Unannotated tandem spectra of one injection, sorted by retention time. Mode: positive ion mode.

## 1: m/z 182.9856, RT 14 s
125.0212 100
110.0578 2
113.9640 1

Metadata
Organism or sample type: Homo sapiens
Mass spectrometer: Q Exactive
Study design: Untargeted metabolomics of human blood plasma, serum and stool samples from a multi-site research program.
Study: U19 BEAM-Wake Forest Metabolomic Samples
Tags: Serum, Plasma, Fecal
